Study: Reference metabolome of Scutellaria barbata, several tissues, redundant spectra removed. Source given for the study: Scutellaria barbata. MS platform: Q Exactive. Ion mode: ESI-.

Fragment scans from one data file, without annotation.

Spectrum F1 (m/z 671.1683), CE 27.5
65.999: 8 | 119.050: 30 | 166.015: 8 | 242.083: 15 | 268.062: 8 | 270.077: 26 | 280.026: 47 | 286.072: 44 | 384.088: 16 | 400.083: 100

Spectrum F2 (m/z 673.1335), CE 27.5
61.988: 100 | 98.890: 34 | 119.050: 79 | 121.030: 82 | 122.025: 53 | 171.103: 40 | 246.106: 38 | 319.943: 39

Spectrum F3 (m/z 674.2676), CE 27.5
61.988: 100

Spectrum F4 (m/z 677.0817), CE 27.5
111.009: 10 | 119.050: 5 | 139.004: 13 | 151.004: 4 | 166.999: 4 | 223.040: 3 | 285.041: 100 | 286.044: 4 | 597.124: 8 | 677.082: 28

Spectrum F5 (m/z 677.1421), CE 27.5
136.004: 30 | 163.999: 27 | 255.066: 15 | 268.062: 100 | 270.077: 25 | 362.066: 17 | 364.083: 14 | 390.062: 68 | 615.142: 20 | 659.130: 50

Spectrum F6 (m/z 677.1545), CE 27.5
65.999: 18 | 96.960: 9 | 165.007: 13 | 268.061: 29 | 270.077: 18 | 280.025: 28 | 280.061: 11 | 384.088: 69 | 385.094: 13 | 677.154: 100

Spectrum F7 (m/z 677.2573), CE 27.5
61.988: 100

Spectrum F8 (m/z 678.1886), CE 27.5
65.999: 16 | 165.007: 13 | 175.999: 7 | 242.083: 41 | 268.062: 8 | 269.069: 9 | 270.077: 100 | 280.062: 13 | 303.041: 29 | 407.104: 76

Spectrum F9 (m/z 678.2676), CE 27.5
61.988: 76 | 69.087: 100 | 119.051: 21 | 122.025: 68

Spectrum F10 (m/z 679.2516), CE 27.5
61.988: 100

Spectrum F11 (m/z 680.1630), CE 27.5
61.988: 56 | 76.002: 41 | 119.050: 38 | 122.025: 100 | 217.004: 43 | 237.158: 38 | 554.270: 41 | 678.622: 37

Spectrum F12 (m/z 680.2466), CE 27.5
61.988: 100
